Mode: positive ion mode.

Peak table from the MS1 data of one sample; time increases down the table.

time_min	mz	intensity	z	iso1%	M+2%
16.02	790.568	5.0e1	-	-	-
16.02	611.604	4.8e1	-	-	-
16.02	145.954	4.1e1	-	-	-
16.02	432.335	3.7e1	-	-	-
16.02	658.493	1.3e2	-	-	-
16.02	426.384	9.3e1	-	-	-
16.02	515.407	8.3e1	-	-	-
16.02	377.295	7.2e1	-	-	-
16.02	399.285	7.1e1	-	-	-
16.02	686.637	6.7e1	-	-	-
16.02	427.385	6.1e1	-	-	-
16.02	678.236	4.1e1	-	-	-
16.02	406.335	3.5e1	-	-	-
16.03	603.538	1.2e2	-	-	-
16.03	696.596	7.2e1	-	-	-
16.03	663.445	5.9e1	-	-	-
16.03	707.464	5.4e1	-	-	-
16.03	455.424	4.6e1	-	-	-
16.04	489.365	1.4e2	-	-	-
16.04	642.561	1.1e2	-	-	-
16.04	587.513	8.1e1	-	-	-
16.04	527.513	7.1e1	-	-	-
16.04	408.351	6.3e1	-	-	-
16.04	483.366	6.1e1	-	-	-
16.04	365.281	6.1e1	-	-	-
16.04	672.494	5.6e1	-	-	-
16.04	355.287	5.3e1	-	-	-
16.04	611.610	4.2e1	-	-	-
16.04	714.665	3.7e1	-	-	-
16.04	610.155	3.6e1	-	-	-
16.05	438.376	1.4e2	-	-	-
16.05	589.530	1.4e2	-	-	-
16.05	527.412	8.8e1	-	-	-
16.05	470.447	8.8e1	-	-	-
16.05	459.340	8.7e1	-	-	-
16.05	462.384	7.5e1	-	-	-
16.05	363.272	6.7e1	-	-	-
16.05	397.329	6.4e1	-	-	-
16.05	681.428	6.0e1	-	-	-
16.05	570.573	5.7e1	-	-	-
16.05	697.571	4.9e1	-	-	-
16.05	659.475	4.8e1	-	-	-
16.05	402.279	4.3e1	-	-	-
16.06	441.353	1.0e2	-	-	-
16.06	541.535	9.6e1	-	-	-
16.06	273.160	6.3e1	-	-	-
16.06	703.507	5.9e1	-	-	-
16.06	353.283	5.7e1	-	-	-
16.06	669.585	5.4e1	-	-	-
16.06	381.313	3.7e1	-	-	-
16.06	730.523	3.6e1	-	-	-
16.07	544.461	1.3e2	-	-	-
16.07	610.599	1.2e2	-	-	-
16.07	600.523	1.2e2	-	-	-
16.07	519.443	1.0e2	-	-	-
16.07	516.427	1.0e2	-	-	-
16.07	670.575	1.0e2	-	-	-
16.07	481.437	9.5e1	-	-	-
16.07	617.555	9.1e1	-	-	-
16.07	621.584	9.0e1	-	-	-
16.07	678.654	6.2e1	-	-	-
16.07	223.986	5.7e1	-	-	-
16.07	645.588	5.7e1	-	-	-
16.08	423.347	1.1e2	-	-	-
16.08	467.411	1.0e2	-	-	-
16.08	545.455	9.8e1	-	-	-
16.08	569.563	9.3e1	-	-	-
16.08	473.350	8.7e1	-	-	-
16.08	585.483	8.7e1	-	-	-
16.08	451.383	8.3e1	-	-	-
16.08	488.393	7.9e1	-	-	-
16.08	377.286	7.4e1	-	-	-
16.08	425.367	7.2e1	-	-	-
16.08	541.424	6.8e1	-	-	-
16.08	489.321	6.7e1	-	-	-
16.08	652.644	6.6e1	-	-	-
16.08	363.266	5.7e1	-	-	-
16.08	149.023	5.4e1	-	-	-
16.08	667.558	5.0e1	-	-	-
16.08	514.522	5.0e1	-	-	-
16.08	472.369	4.9e1	-	-	-
16.08	368.301	3.9e1	-	-	-
16.08	605.555	1.4e2	-	-	-
16.08	498.383	1.3e2	-	-	-
16.08	477.399	1.0e2	-	-	-
16.08	656.566	1.0e2	-	-	-
16.08	624.620	9.6e1	-	-	-
16.08	476.400	8.8e1	-	-	-
16.08	647.604	7.4e1	-	-	-
16.08	637.610	7.3e1	-	-	-
16.08	643.563	7.3e1	-	-	-
16.08	186.978	6.5e1	-	-	-
16.08	553.418	5.3e1	-	-	-
16.08	442.423	4.6e1	-	-	-
16.08	716.678	4.0e1	-	-	-
16.08	791.561	3.7e1	-	-	-
16.09	452.392	1.2e2	-	-	-
16.09	511.481	1.2e2	-	-	-
16.09	468.371	1.1e2	-	-	-
16.09	447.351	1.0e2	-	-	-
16.09	443.323	9.5e1	-	-	-
16.09	599.495	8.5e1	-	-	-
16.09	698.592	8.4e1	-	-	-
16.09	182.963	8.3e1	-	-	-
16.09	527.519	7.6e1	-	-	-
16.09	617.454	6.2e1	-	-	-
16.09	217.101	5.2e1	-	-	-
16.09	444.337	4.8e1	-	-	-
16.09	651.638	4.7e1	-	-	-
16.09	420.335	4.6e1	-	-	-
16.09	707.475	4.5e1	-	-	-
16.10	624.608	1.2e2	-	-	-
16.10	481.429	9.8e1	-	-	-
16.10	461.367	9.3e1	-	-	-
16.10	513.406	7.8e1	-	-	-
16.10	399.291	7.6e1	-	-	-
16.10	583.588	5.7e1	-	-	-
16.10	644.455	5.4e1	-	-	-
16.10	597.595	4.9e1	-	-	-
16.10	610.164	4.5e1	-	-	-
16.10	588.380	3.9e1	-	-	-
16.11	577.527	1.4e2	-	-	-
16.11	453.393	9.5e1	-	-	-
16.11	470.450	8.2e1	-	-	-
16.11	367.300	6.2e1	-	-	-
16.11	393.309	5.7e1	-	-	-
16.11	556.566	5.4e1	-	-	-
16.11	352.296	5.0e1	-	-	-
16.11	355.291	5.0e1	-	-	-
16.11	920.677	4.1e1	-	-	-
16.12	465.397	1.0e2	-	-	-
16.12	626.533	9.8e1	-	-	-
16.12	459.334	9.3e1	-	-	-
16.12	467.407	8.9e1	-	-	-
16.12	613.505	8.6e1	-	-	-
16.12	439.377	8.4e1	-	-	-
16.12	542.541	6.9e1	-	-	-
16.12	394.335	6.6e1	-	-	-
16.12	141.982	6.5e1	-	-	-
16.13	628.540	1.4e2	1	60	-
16.13	615.498	1.3e2	-	-	-
16.13	514.417	7.1e1	-	-	-
16.13	696.623	6.1e1	-	-	-
16.13	666.667	4.8e1	-	-	-
16.13	630.572	1.4e2	-	-	-
16.13	644.578	1.2e2	-	-	-
16.13	555.543	9.6e1	-	-	-
16.13	436.370	9.1e1	-	-	-
16.13	474.382	7.8e1	-	-	-
16.13	659.490	7.3e1	-	-	-
16.13	703.518	6.0e1	-	-	-
16.13	471.349	5.0e1	-	-	-
16.13	428.398	4.4e1	-	-	-
16.14	662.627	1.2e2	-	-	-
16.14	633.582	9.3e1	-	-	-
16.14	583.575	8.2e1	-	-	-
16.14	569.452	8.2e1	-	-	-
16.14	663.622	7.1e1	-	-	-
16.14	533.348	5.7e1	-	-	-
16.14	660.458	5.7e1	-	-	-
16.14	659.602	5.1e1	-	-	-
16.14	702.643	4.8e1	-	-	-
16.14	611.481	4.8e1	-	-	-
16.15	636.611	1.4e2	-	-	-
16.15	581.559	1.4e2	-	-	-
16.15	605.547	1.4e2	-	-	-
16.15	391.281	9.3e1	-	-	-
16.15	599.507	8.2e1	-	-	-
16.15	469.429	6.4e1	-	-	-
16.15	363.275	6.2e1	-	-	-
16.15	663.438	5.2e1	-	-	-
16.15	485.476	4.7e1	-	-	-
16.16	612.513	1.2e2	-	-	-
16.16	139.987	9.5e1	-	-	-
16.16	516.437	8.6e1	-	-	-
16.16	633.589	8.4e1	-	-	-
16.16	439.371	7.4e1	-	-	-
16.16	500.395	6.4e1	-	-	-
16.16	460.370	5.6e1	-	-	-
16.16	920.668	5.4e1	-	-	-
16.16	353.280	5.4e1	-	-	-
16.16	665.650	5.2e1	-	-	-
16.16	456.437	4.9e1	-	-	-
16.16	149.022	4.6e1	-	-	-
16.16	718.690	4.3e1	-	-	-
16.16	834.590	3.8e1	-	-	-
16.16	341.275	3.6e1	-	-	-
16.17	482.452	1.4e2	-	-	-
16.17	535.481	1.4e2	-	-	-
16.17	685.508	1.1e2	-	-	-
16.17	650.625	1.1e2	-	-	-
16.17	502.417	8.6e1	-	-	-
16.17	573.496	7.9e1	-	-	-
16.17	313.228	6.5e1	-	-	-
16.17	683.581	6.3e1	-	-	-
16.17	397.325	6.0e1	-	-	-
16.17	407.328	5.2e1	-	-	-
16.17	514.509	4.7e1	-	-	-
16.17	547.375	4.3e1	-	-	-
16.17	381.317	3.9e1	-	-	-
